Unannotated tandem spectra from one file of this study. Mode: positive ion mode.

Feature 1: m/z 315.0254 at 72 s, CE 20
m_z 116.9974 y 1225
m_z 187.1121 y 2724
m_z 203.0342 y 4580
m_z 211.0031 y 2304
m_z 229.0136 y 9062
m_z 230.9816 y 1770
m_z 247.0242 y 2018
m_z 254.9929 y 9999
m_z 273.0033 y 5229
m_z 297.0783 y 1445

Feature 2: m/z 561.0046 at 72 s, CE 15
m_z 186.9917 y 3581
m_z 205.0024 y 1996
m_z 255.0179 y 6982
m_z 273.0285 y 3696
m_z 299.0077 y 9999
m_z 317.0182 y 2331
m_z 324.9871 y 2490
m_z 368.9771 y 4802
m_z 386.9875 y 9452
m_z 404.9981 y 2272

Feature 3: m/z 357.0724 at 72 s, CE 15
m_z 167.9970 y 231
m_z 186.0077 y 416
m_z 204.0184 y 321
m_z 228.0297 y 9999
m_z 246.0402 y 7079
m_z 264.0508 y 660
m_z 297.0400 y 8178
m_z 315.0506 y 8788
m_z 357.0725 y 3361

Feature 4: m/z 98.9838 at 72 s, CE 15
m_z 80.9735 y 53
m_z 98.9838 y 9999

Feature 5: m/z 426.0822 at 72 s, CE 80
m_z 56.9649 y 6357
m_z 112.0217 y 246
m_z 116.9663 y 451
m_z 121.9914 y 1191
m_z 140.0019 y 8163
m_z 158.0125 y 9999
m_z 158.9882 y 479
m_z 176.0231 y 1036
m_z 181.9927 y 330
m_z 204.0180 y 303

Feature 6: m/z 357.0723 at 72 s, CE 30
m_z 167.9970 y 2103
m_z 182.0240 y 3525
m_z 186.0076 y 9999
m_z 204.0182 y 9174
m_z 228.0295 y 5165
m_z 246.0401 y 3542
m_z 251.0343 y 1551
m_z 269.0450 y 1667
m_z 297.0398 y 2119
m_z 315.0504 y 2104

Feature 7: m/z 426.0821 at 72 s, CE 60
m_z 56.9649 y 1627
m_z 121.9914 y 942
m_z 140.0019 y 9872
m_z 158.0125 y 9999
m_z 158.9880 y 475
m_z 167.9970 y 422
m_z 176.0230 y 1035
m_z 181.9928 y 448
m_z 186.0074 y 2490
m_z 204.0179 y 2593

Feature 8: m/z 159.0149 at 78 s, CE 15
m_z 61.0399 y 9999
m_z 99.0549 y 362

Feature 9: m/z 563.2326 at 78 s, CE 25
m_z 111.9269 y 497
m_z 197.0565 y 722
m_z 201.0875 y 606
m_z 214.0829 y 6835
m_z 243.1666 y 552
m_z 310.9868 y 497
m_z 346.1253 y 9999
m_z 359.8153 y 537
m_z 487.2364 y 497
m_z 498.3785 y 531

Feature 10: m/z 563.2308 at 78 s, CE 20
m_z 178.2265 y 490
m_z 200.8261 y 288
m_z 201.0871 y 667
m_z 214.0824 y 2876
m_z 218.1132 y 464
m_z 250.7568 y 260
m_z 346.1000 y 418
m_z 346.1247 y 9999
m_z 387.1593 y 312
m_z 538.6860 y 290

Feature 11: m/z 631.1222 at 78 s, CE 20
m_z 117.0127 y 243
m_z 172.9449 y 249
m_z 175.0229 y 9999
m_z 178.2291 y 384
m_z 240.0959 y 263
m_z 327.0555 y 389
m_z 327.2441 y 241
m_z 414.0598 y 316
m_z 528.7874 y 250
m_z 554.4117 y 256

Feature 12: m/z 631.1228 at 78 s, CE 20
m_z 175.0229 y 9999
m_z 178.2254 y 1129
m_z 232.8137 y 470
m_z 282.1204 y 487
m_z 327.0567 y 568
m_z 345.0128 y 556
m_z 388.2011 y 879
m_z 409.0656 y 673
m_z 414.0614 y 721
m_z 618.6589 y 463

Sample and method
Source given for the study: Homo sapiens
Dataset: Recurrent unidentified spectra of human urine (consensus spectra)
